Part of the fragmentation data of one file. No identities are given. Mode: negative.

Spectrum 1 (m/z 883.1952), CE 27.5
# m/e	Abundance
125.0246	12
147.0089	12
183.0453	7
199.0401	6
211.0404	9
227.0352	22
255.0300	29
283.0252	56
284.0329	42
285.0407	60
530.1072	13
531.1151	100
593.1305	23
839.2047	9

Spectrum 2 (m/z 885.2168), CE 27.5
# m/e	Abundance
109.0297	33
135.0455	8
185.0246	24
186.0319	5
249.0555	7
251.0351	6
265.0504	7
277.0513	10
279.0302	17
293.0462	12
295.0609	22
321.0406	100
339.0512	24
519.0937	48

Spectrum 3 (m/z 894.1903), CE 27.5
# m/e	Abundance
109.0296	17
185.0245	13
186.0325	3
221.0606	4
249.0560	9
265.0504	6
277.0510	12
279.0304	11
293.0462	12
295.0615	10
321.0406	100
322.0433	4
339.0509	8
696.1345	12

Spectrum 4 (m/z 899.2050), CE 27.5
# m/e	Abundance
69.0691	6
109.0296	47
135.0454	6
159.0458	6
185.0246	25
186.0322	6
249.0558	5
267.0665	5
277.0508	11
279.0294	7
280.0382	9
295.0614	51
339.0511	100
340.0548	9

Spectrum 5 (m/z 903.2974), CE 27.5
# m/e	Abundance
79.9575	4
96.9602	100

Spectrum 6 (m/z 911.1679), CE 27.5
# m/e	Abundance
109.0296	71
185.0245	33
186.0324	10
277.0505	11
280.0376	9
285.0410	9
295.0614	52
321.0406	18
329.0311	11
330.0382	37
339.0511	82
343.0453	10
345.0616	40
373.0567	100

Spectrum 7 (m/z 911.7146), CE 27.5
# m/e	Abundance
455.3536	100

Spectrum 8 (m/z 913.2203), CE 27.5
# m/e	Abundance
109.0296	26
135.0456	8
185.0245	23
186.0324	6
249.0557	9
265.0506	8
277.0509	13
279.0299	15
293.0458	13
295.0615	23
321.0406	100
339.0512	23
519.0938	93
520.0972	7

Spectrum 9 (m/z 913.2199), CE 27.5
# m/e	Abundance
109.0296	33
135.0455	8
185.0245	25
249.0561	9
251.0351	6
265.0515	7
277.0504	13
279.0301	17
280.0372	6
293.0459	12
295.0615	23
321.0406	100
339.0511	23
519.0939	93

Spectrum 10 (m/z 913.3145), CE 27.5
# m/e	Abundance
119.0504	100
134.0375	17
160.0167	6
163.0403	93
175.0403	9
176.0483	8
191.0717	10
193.0508	13
235.0613	16
265.0721	5
295.0827	7
513.2144	6
557.2027	9
913.3142	10

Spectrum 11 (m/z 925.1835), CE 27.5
# m/e	Abundance
109.0297	47
135.0454	10
159.0452	5
161.0247	5
179.0351	6
185.0246	24
186.0323	6
225.0377	6
267.0667	6
277.0506	8
279.0305	6
280.0377	8
295.0616	51
339.0511	100

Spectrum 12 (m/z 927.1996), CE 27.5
# m/e	Abundance
109.0296	33
135.0454	7
185.0245	25
186.0320	5
249.0557	8
265.0504	8
277.0507	11
279.0303	17
293.0460	15
295.0613	25
321.0406	100
339.0513	24
407.0988	8
519.0936	77

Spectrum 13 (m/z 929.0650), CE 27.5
# m/e	Abundance
115.0252	7
117.0045	7
159.0151	90
160.0163	10
161.0119	8
201.0257	35
202.0273	5
301.0268	100
302.0283	30
303.0251	32
343.0378	5
443.0385	16
444.0400	7
445.0378	14

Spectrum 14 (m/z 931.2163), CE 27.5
# m/e	Abundance
119.0505	23
137.0246	21
139.0402	14
145.0297	27
161.0610	13
163.0402	24
165.0195	100
205.0508	14
235.0614	12
265.0720	28
325.0930	10
411.0931	9
429.1044	17
561.1254	49

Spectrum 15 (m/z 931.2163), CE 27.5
# m/e	Abundance
119.0504	31
137.0246	22
139.0403	12
145.0297	35
161.0610	17
163.0402	33
165.0195	100
205.0506	18
235.0613	15
265.0719	35
325.0931	10
411.0934	10
429.1037	16
561.1256	49

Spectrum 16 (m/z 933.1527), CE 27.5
# m/e	Abundance
72.9931	5
109.0296	62
135.0454	12
159.0453	11
173.0247	7
185.0245	60
186.0323	8
203.0355	4
293.0461	4
295.0614	100
313.0722	9
321.0406	10
395.0401	6
493.1143	14

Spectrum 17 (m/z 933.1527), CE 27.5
# m/e	Abundance
109.0297	45
135.0455	6
159.0459	6
185.0245	23
186.0319	6
267.0659	6
277.0501	9
279.0303	6
280.0377	7
295.0615	36
339.0512	100
351.0505	7
367.0468	9
395.0412	63

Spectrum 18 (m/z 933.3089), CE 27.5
# m/e	Abundance
79.9575	4
96.9602	100

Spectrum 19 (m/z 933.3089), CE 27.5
# m/e	Abundance
79.9575	4
96.9602	100

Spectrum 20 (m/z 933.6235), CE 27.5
# m/e	Abundance
455.3171	100
933.6239	91

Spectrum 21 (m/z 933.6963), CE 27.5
# m/e	Abundance
455.3535	100
933.6966	87

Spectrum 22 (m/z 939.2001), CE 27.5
# m/e	Abundance
109.0296	40
185.0244	23
186.0315	6
225.0556	4
249.0553	4
252.0434	3
267.0659	7
277.0507	10
279.0306	4
280.0376	8
293.0461	4
295.0614	24
321.0407	9
339.0510	100

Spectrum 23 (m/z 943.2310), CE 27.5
# m/e	Abundance
109.0297	28
135.0454	7
185.0245	21
186.0321	5
249.0557	8
251.0356	5
265.0508	9
277.0511	11
279.0302	17
293.0464	12
295.0614	20
321.0407	100
339.0511	25
519.0938	67

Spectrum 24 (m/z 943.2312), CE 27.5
# m/e	Abundance
69.0391	6
109.0296	36
135.0454	9
185.0244	25
186.0326	6
249.0553	8
265.0504	8
277.0511	15
279.0302	13
293.0458	14
295.0615	24
321.0406	100
339.0511	26
519.0939	82

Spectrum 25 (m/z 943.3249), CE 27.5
# m/e	Abundance
119.0504	100
149.0247	12
163.0403	86
164.0480	8
190.0275	8
205.0517	6
206.0589	5
221.0821	6
223.0618	11
265.0718	14
325.0927	10
513.2104	5
557.2027	9
943.3243	8

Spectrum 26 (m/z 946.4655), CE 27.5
# m/e	Abundance
116.9288	100
158.1224	48
229.1668	44
333.1402	53
402.8057	55
865.3985	54
881.2124	58
886.4959	53

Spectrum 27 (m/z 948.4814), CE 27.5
# m/e	Abundance
96.9598	63
209.1156	74
632.9050	78
892.5293	100

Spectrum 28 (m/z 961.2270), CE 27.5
# m/e	Abundance
134.0375	14
137.0246	24
139.0403	13
160.0168	8
163.0038	8
165.0195	100
175.0403	10
191.0715	7
193.0507	15
235.0614	15
295.0829	13
411.0942	9
429.1042	15
561.1254	51

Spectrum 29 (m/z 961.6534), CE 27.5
# m/e	Abundance
469.3325	95
470.3349	4
961.6545	100

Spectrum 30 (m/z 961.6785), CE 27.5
# m/e	Abundance
487.3434	100
488.3474	3

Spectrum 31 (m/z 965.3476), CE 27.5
# m/e	Abundance
133.0298	18
134.0616	17
135.0456	22
161.0246	43
179.0354	9
213.1033	6
285.1244	7
358.1564	5
400.1643	9
412.1653	6
771.2900	49
933.3212	100
934.3259	8
965.3428	6

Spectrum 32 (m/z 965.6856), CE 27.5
# m/e	Abundance
471.3481	100
472.3530	4
965.6855	77

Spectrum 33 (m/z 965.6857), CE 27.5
# m/e	Abundance
471.3481	84
472.3510	4
965.6857	100

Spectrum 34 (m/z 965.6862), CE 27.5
# m/e	Abundance
471.3483	95
472.3509	4
965.6855	100

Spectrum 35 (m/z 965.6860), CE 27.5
# m/e	Abundance
471.3482	91
472.3537	3
965.6857	100

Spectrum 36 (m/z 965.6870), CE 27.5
# m/e	Abundance
471.3485	99
472.3514	5
965.6863	100

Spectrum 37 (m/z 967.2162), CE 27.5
# m/e	Abundance
135.0452	4
229.0504	5
241.0509	5
255.0297	4
273.0412	5
285.0406	7
347.0411	6
422.0641	21
423.0728	8
434.0634	9
435.0720	8
497.0739	8
805.1840	100
967.2175	5

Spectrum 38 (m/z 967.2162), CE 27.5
# m/e	Abundance
135.0452	4
229.0504	5
241.0509	5
255.0297	4
273.0412	5
285.0406	7
347.0411	6
422.0641	21
423.0728	8
434.0634	9
435.0720	8
497.0739	8
805.1840	100
967.2175	5

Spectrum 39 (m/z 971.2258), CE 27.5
# m/e	Abundance
109.0296	47
159.0453	5
185.0246	25
186.0323	7
225.0562	4
249.0559	6
252.0429	4
267.0663	7
277.0509	10
279.0300	5
280.0378	8
295.0613	40
321.0406	5
339.0510	100

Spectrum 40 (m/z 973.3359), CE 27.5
# m/e	Abundance
132.0219	35
134.0376	39
149.0245	6
149.0609	4
150.0325	22
160.0168	97
165.0559	13
175.0403	100
193.0508	37
695.2313	5
743.2539	7
777.2568	6
883.3034	5
925.3093	9

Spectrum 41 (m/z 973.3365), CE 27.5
# m/e	Abundance
122.0375	10
132.0220	28
134.0376	49
149.0246	11
150.0325	44
160.0168	99
165.0559	27
175.0403	100
193.0508	31
195.0666	11
341.1030	14
547.1829	23
735.2490	17
777.2621	87

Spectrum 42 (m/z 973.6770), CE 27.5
# m/e	Abundance
485.3277	100
486.3313	31
487.3416	61

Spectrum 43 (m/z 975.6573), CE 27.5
# m/e	Abundance
453.3014	11
471.3119	100
503.3384	83

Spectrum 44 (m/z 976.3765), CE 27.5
# m/e	Abundance
72.9932	29
133.0297	43
135.0454	20
161.0246	100
179.0354	9
314.1032	7
340.0831	22
342.0986	5
343.1050	5
356.1133	4
358.0928	7
579.1403	16
652.3128	30
814.3454	99

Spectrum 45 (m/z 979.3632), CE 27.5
# m/e	Abundance
134.0377	19
134.0612	16
160.0168	19
161.0247	8
175.0401	16
193.0509	9
213.1036	9
239.1194	6
241.1354	6
285.1247	12
400.1666	6
771.2874	12
947.3362	100
979.3612	10

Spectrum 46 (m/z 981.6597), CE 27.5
# m/e	Abundance
471.3483	100
472.3514	3
981.6609	57

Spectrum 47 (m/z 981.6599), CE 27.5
# m/e	Abundance
471.3486	100
472.3493	5
981.6615	60

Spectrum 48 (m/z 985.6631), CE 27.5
# m/e	Abundance
471.3481	100

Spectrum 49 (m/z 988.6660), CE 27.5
# m/e	Abundance
279.2331	25
469.3328	100
504.3104	31
988.6601	3

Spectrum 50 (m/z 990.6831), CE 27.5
# m/e	Abundance
279.2331	19
471.3481	100
472.3529	4
504.3099	37

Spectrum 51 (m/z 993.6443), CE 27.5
# m/e	Abundance
71.0502	2
369.2800	1
377.2850	1
393.3166	1
423.3275	2
425.3077	3
437.3072	2
441.3386	1
467.3172	23
485.3278	31
486.3315	1
993.6448	100

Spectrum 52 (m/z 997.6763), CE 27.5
# m/e	Abundance
487.3435	100
488.3440	5
997.6763	95

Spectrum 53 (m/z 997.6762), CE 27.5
# m/e	Abundance
109.0291	1
185.0247	1
293.0423	2
321.0411	3
339.0515	3
427.3200	3
443.3532	2
467.3138	3
469.3331	17
487.2731	2
487.3441	36
488.3494	2
856.6966	1
997.6762	100

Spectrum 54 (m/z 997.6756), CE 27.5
# m/e	Abundance
487.3436	98
488.3523	4
997.6752	100

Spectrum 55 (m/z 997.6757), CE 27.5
# m/e	Abundance
487.3434	100
488.3471	5
997.6758	100
